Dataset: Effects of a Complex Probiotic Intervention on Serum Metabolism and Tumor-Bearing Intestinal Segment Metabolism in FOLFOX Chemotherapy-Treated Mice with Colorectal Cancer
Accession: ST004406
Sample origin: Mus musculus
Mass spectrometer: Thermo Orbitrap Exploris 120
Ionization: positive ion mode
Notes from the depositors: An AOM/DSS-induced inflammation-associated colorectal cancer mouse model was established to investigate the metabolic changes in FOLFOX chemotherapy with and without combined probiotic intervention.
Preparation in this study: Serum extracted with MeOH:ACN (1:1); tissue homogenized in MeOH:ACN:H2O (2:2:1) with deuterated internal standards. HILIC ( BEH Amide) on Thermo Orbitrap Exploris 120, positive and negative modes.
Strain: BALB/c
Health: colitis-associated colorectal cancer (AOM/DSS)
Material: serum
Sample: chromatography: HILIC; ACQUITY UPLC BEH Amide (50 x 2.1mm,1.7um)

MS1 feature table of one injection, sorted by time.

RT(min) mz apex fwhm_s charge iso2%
2.07 920.586 3.7e5 3 1 -
2.07 211.039 3.7e5 6 - -
2.07 130.065 3.3e5 20 - -
2.07 381.253 2.6e5 5 - -
2.07 130.159 2.5e5 26 - -
2.07 324.061 2.5e5 3 - -
2.07 140.118 2.4e5 32 - -
2.07 177.066 2.1e5 28 - -
2.07 479.230 1.9e5 5 - -
2.07 102.055 1.9e5 23 - -
2.07 162.066 1.9e5 15 - -
2.07 526.351 1.8e5 3 - -
2.07 111.092 1.8e5 34 - -
2.07 188.023 1.7e5 5 - -
2.07 145.076 1.6e5 32 - -
2.07 184.003 1.5e5 10 - -
2.07 195.061 1.4e5 4 - -
2.07 170.012 1.3e5 5 - -
2.07 130.050 1.3e5 5 - -
2.07 780.552 1.3e5 5 - -
2.07 139.123 1.2e5 32 - -
2.07 170.071 9.9e4 18 - -
2.08 440.313 2.0e6 3 1 -
2.08 118.032 1.7e6 17 - -
2.08 128.082 1.3e6 23 - -
2.08 462.335 5.7e5 3 - -
2.08 606.318 4.3e5 3 - -
2.08 129.066 4.2e5 33 - -
2.08 622.290 3.9e5 3 - -
2.08 694.422 3.6e5 9 1 -
2.08 97.076 3.4e5 34 - -
2.08 218.092 3.1e5 22 - -
2.08 196.080 3.0e5 3 - -
2.08 84.044 2.7e5 23 - -
2.08 476.309 2.5e5 5 - -
2.08 101.071 2.4e5 33 - -
2.08 228.196 1.6e5 21 - -
2.08 376.142 1.5e5 7 - -
2.08 149.071 1.5e5 32 - -
2.08 186.066 1.4e5 23 - -
2.08 135.044 1.1e5 9 - -
2.08 147.055 9.6e4 21 - -
2.08 290.269 9.0e4 11 - -
2.08 112.896 8.0e4 12 - -
2.09 240.102 2.2e6 5 1 -
2.09 297.144 1.6e6 2 - -
2.09 386.290 8.4e5 4 1 -
2.09 388.306 6.1e5 3 1 -
2.09 513.338 4.4e5 3 - -
2.09 672.409 3.1e5 9 - -
2.09 99.055 2.4e5 32 - -
2.09 308.139 1.9e5 3 - -
2.09 230.121 1.4e5 5 - -
2.09 226.180 7.5e4 19 - -
2.10 332.218 9.9e5 3 - -
2.10 534.319 9.7e5 4 - -
2.10 552.403 8.5e5 3 1 -
2.10 352.150 6.5e5 5 1 -
2.10 248.131 6.2e5 5 - -
2.10 583.255 4.1e5 6 1 -
2.10 716.436 3.4e5 11 2 -
2.10 370.174 2.7e5 3 - -
2.10 212.092 2.2e5 5 - -
2.10 354.200 2.0e5 2 - -
2.10 516.272 1.7e5 3 - -
2.10 356.243 1.2e5 4 - -
2.10 140.082 9.3e4 28 - -
2.10 115.050 8.1e4 19 - -
2.10 88.051 7.9e4 19 - -
2.10 402.098 7.9e4 5 - -
2.10 181.097 7.2e4 17 - -
2.10 244.191 5.9e4 17 - -
2.11 319.126 1.6e6 3 1 -
2.11 582.317 9.5e5 3 - -
2.11 335.100 9.4e5 4 1 -
2.11 125.071 8.3e5 31 1 -
2.11 384.274 6.9e5 3 1 -
2.11 598.290 6.4e5 3 - -
2.11 114.066 5.7e5 34 - -
2.11 274.274 3.9e5 34 1 -
2.11 286.201 3.7e5 5 - -
2.11 436.160 3.7e5 3 - -
2.11 694.924 2.4e5 9 - -
2.11 498.320 2.3e5 3 - -
2.11 276.090 2.2e5 7 - -
2.11 155.118 2.0e5 32 - -
2.11 128.071 1.9e5 34 - -
2.11 342.202 1.5e5 3 - -
2.11 137.107 1.2e5 21 - -
2.11 113.046 8.0e4 20 - -
2.11 606.369 7.4e4 3 - -
2.11 452.395 7.2e4 36 - -
2.13 279.134 2.2e6 3 1 -
2.13 562.350 1.9e6 4 1 8
2.13 524.277 6.5e5 3 - -
2.13 122.071 3.3e5 23 - -
2.13 554.382 1.8e5 3 - -
2.13 542.289 1.5e5 3 - -
2.13 206.118 1.5e5 5 - -
2.13 121.065 8.4e4 3 - -
2.14 512.371 1.1e6 3 1 -
2.14 273.181 6.3e5 3 - -
2.14 550.314 4.7e5 3 - -
2.14 258.108 4.4e5 3 - -
2.14 536.371 4.2e5 3 - -
2.14 126.066 3.2e5 5 - -
2.14 510.320 2.8e5 3 - -
2.14 296.064 1.4e5 3 - -
2.14 280.090 1.2e5 3 - -
2.14 180.066 1.2e5 4 - -
2.14 174.128 7.7e4 45 - -
2.14 244.064 6.6e4 3 - -
2.15 578.322 6.9e5 3 - -
2.15 186.112 2.8e5 5 - -
2.15 198.062 1.1e5 3 - -
2.15 382.258 1.0e5 3 - -
2.15 638.500 7.1e4 8 - -
2.16 536.335 2.9e6 3 1 -
2.16 500.277 9.7e5 3 1 -
2.16 413.349 5.6e5 3 - -
2.16 158.129 3.2e5 32 - -
2.16 216.113 2.8e5 3 - -
2.16 738.448 2.6e5 10 2 -
2.16 135.092 2.2e5 13 - -
2.16 574.291 1.4e5 3 - -
2.16 299.118 1.0e5 3 - -
2.16 168.074 8.1e4 27 - -
2.17 160.133 2.6e6 4 1 -
2.17 150.064 6.5e5 28 - -
2.17 526.350 4.3e5 3 - -
2.17 273.048 4.1e5 4 - -
2.17 508.340 3.6e5 3 - -
2.17 257.074 2.2e5 4 - -
2.17 600.330 2.2e5 4 1 -
2.17 199.087 2.2e5 4 - -
2.17 760.462 2.1e5 10 2 -
2.17 166.038 2.1e5 21 - -
2.17 274.201 1.8e5 4 - -
2.17 168.065 8.7e4 19 - -
2.18 333.171 9.1e5 3 1 -
2.18 316.144 7.2e5 4 1 -
2.18 360.275 4.7e5 3 - -
2.18 358.259 3.8e5 3 - -
2.18 189.113 2.1e5 7 - -
2.18 139.048 1.2e5 19 - -
2.18 146.092 8.3e4 17 - -
2.18 187.087 7.7e4 9 - -
2.18 200.997 5.9e4 7 - -
2.18 243.134 5.8e4 4 - -
2.18 242.129 5.4e4 4 - -
2.18 104.992 5.4e4 3 - -
2.20 534.318 7.9e5 3 - -
2.20 550.291 3.8e5 4 - -
2.20 99.092 2.9e5 11 - -
2.20 143.082 2.2e5 32 - -
2.20 372.274 1.3e5 3 - -
2.20 101.107 9.3e4 12 - -
2.20 224.074 9.3e4 3 - -
2.20 426.321 9.2e4 3 - -
2.20 259.116 8.2e4 4 - -
2.20 123.092 5.8e4 27 - -
2.21 498.319 1.3e6 3 1 -
2.21 538.350 6.9e5 4 1 -
2.21 782.475 1.7e5 10 2 -
2.21 125.107 8.5e4 30 - -
2.22 576.330 6.5e5 4 1 -
2.22 376.142 3.0e5 5 1 -
2.22 218.129 2.7e5 3 - -
2.22 158.027 1.5e5 4 - -
2.22 509.203 1.5e5 5 - -
2.22 204.077 1.1e5 22 - -
2.22 113.107 7.7e4 20 - -
2.22 361.130 5.7e4 11 - -
2.22 123.941 5.7e4 21 - -
2.22 414.098 5.6e4 3 - -
2.23 146.027 8.2e5 5 - -
2.23 185.071 8.0e5 5 1 -
2.23 202.098 7.0e5 5 1 -
2.23 180.102 2.2e5 6 - -
2.23 804.989 9.9e4 9 - -
2.23 139.915 7.8e4 24 - -
2.24 131.082 8.5e5 32 1 -
2.24 205.097 8.0e5 3 - -
2.24 255.080 4.1e5 4 - -
2.24 578.346 2.5e5 4 - -
2.24 542.338 1.5e5 6 3 -
2.24 238.053 1.3e5 3 - -
2.24 408.168 1.1e5 4 - -
2.24 512.985 9.2e4 7 - -
2.24 88.112 7.6e4 17 - -
2.24 510.319 6.6e4 4 - -
2.25 108.056 2.4e6 18 1 -
2.25 130.098 8.7e5 14 - -
2.25 330.227 4.3e5 3 - -
2.25 97.040 4.2e5 31 - -
2.25 81.045 2.7e5 34 - -
2.25 87.055 2.4e5 32 - -
2.25 169.061 2.0e5 33 - -
2.25 527.661 1.5e5 6 3 -
2.25 286.140 1.4e5 3 - -
